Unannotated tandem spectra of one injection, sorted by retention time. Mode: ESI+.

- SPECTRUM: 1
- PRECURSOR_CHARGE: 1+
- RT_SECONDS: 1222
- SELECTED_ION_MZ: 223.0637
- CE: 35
mz;Height
182.957;18.9
207.047;100.0
208.127;21.4
209.095;11.7

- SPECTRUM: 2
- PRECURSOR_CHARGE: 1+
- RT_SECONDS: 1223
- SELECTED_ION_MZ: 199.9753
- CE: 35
mz;Height
74.160;6.5
158.948;100.0

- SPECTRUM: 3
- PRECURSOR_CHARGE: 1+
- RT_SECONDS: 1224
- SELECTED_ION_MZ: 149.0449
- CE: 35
mz;Height
133.003;100.0

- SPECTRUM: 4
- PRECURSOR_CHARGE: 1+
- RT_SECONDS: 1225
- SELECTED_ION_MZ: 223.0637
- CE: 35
mz;Height
182.990;17.2
207.073;100.0
208.097;19.9
209.030;11.6

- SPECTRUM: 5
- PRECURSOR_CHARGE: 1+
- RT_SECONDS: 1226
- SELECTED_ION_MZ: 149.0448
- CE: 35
mz;Height
133.029;100.0

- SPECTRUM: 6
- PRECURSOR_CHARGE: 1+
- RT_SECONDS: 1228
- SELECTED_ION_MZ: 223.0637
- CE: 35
mz;Height
182.946;18.4
207.072;100.0
208.108;19.1
209.067;11.1

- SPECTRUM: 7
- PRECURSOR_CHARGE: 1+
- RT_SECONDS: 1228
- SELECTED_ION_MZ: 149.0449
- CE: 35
mz;Height
133.126;100.0

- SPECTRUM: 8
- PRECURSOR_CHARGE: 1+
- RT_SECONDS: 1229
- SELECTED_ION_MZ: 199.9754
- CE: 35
mz;Height
158.985;100.0

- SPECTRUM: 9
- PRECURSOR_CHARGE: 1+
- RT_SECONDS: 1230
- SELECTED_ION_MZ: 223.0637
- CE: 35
mz;Height
182.986;18.2
207.061;100.0
208.068;20.8
209.031;11.1

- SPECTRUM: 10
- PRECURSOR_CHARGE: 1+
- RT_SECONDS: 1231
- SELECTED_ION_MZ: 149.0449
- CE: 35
mz;Height
133.040;100.0

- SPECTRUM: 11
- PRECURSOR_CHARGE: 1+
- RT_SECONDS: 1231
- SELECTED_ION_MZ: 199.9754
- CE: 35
mz;Height
158.973;100.0

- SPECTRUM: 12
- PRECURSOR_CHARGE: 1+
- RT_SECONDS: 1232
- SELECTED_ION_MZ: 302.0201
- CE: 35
mz;Height
260.810;100.0

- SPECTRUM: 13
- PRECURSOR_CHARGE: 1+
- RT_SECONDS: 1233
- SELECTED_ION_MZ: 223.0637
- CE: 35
mz;Height
182.903;17.3
207.066;100.0
208.104;19.3
209.072;11.5

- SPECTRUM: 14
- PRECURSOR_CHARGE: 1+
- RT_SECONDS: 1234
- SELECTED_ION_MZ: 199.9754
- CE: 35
mz;Height
158.991;100.0

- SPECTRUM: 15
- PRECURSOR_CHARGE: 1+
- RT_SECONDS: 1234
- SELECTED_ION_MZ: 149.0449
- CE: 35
mz;Height
133.035;100.0

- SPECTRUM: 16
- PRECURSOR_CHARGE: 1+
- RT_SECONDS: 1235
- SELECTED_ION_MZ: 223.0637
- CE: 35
mz;Height
183.061;18.9
207.102;100.0
208.089;21.0
209.037;10.0

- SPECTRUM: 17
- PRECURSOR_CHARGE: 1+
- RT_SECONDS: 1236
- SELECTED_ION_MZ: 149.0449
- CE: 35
mz;Height
121.099;4.4
133.066;100.0

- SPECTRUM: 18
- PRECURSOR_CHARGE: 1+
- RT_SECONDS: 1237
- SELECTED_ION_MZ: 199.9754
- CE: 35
mz;Height
158.936;100.0

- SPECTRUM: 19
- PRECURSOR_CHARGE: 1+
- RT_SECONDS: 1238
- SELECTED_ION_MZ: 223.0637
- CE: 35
mz;Height
182.967;18.9
207.055;100.0
208.057;21.8
209.049;10.7

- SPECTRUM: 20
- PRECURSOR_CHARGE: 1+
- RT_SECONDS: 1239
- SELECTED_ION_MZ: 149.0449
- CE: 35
mz;Height
133.065;100.0

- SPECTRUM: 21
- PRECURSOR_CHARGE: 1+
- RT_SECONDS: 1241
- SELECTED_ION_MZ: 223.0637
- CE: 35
mz;Height
183.081;16.2
207.076;100.0
208.106;18.7
209.031;9.5

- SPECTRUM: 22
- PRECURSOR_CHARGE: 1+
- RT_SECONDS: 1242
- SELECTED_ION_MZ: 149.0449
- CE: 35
mz;Height
133.006;100.0

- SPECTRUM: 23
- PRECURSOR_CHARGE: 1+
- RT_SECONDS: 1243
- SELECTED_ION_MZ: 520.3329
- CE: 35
mz;Height
503.219;100.0
504.193;19.0

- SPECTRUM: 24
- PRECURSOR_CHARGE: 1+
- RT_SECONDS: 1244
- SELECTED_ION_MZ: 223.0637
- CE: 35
mz;Height
207.079;100.0
209.040;11.0

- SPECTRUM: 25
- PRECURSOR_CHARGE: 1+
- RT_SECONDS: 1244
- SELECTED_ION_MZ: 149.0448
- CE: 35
mz;Height
133.064;100.0

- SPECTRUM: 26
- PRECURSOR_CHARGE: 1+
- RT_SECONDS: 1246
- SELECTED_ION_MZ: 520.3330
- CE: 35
mz;Height
503.197;100.0
504.220;18.6

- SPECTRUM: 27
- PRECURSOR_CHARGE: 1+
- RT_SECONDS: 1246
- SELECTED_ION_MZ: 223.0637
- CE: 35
mz;Height
207.086;100.0
209.079;10.8

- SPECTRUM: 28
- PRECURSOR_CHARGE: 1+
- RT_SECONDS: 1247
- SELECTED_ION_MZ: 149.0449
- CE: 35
mz;Height
133.001;100.0

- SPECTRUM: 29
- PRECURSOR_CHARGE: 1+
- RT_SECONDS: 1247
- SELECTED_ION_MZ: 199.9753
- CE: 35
mz;Height
159.042;100.0

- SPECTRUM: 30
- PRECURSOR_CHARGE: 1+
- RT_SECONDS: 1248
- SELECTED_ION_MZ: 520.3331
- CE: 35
mz;Height
503.175;100.0
504.213;23.1

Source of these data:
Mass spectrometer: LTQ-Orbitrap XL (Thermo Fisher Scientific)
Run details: blank or medium control
Data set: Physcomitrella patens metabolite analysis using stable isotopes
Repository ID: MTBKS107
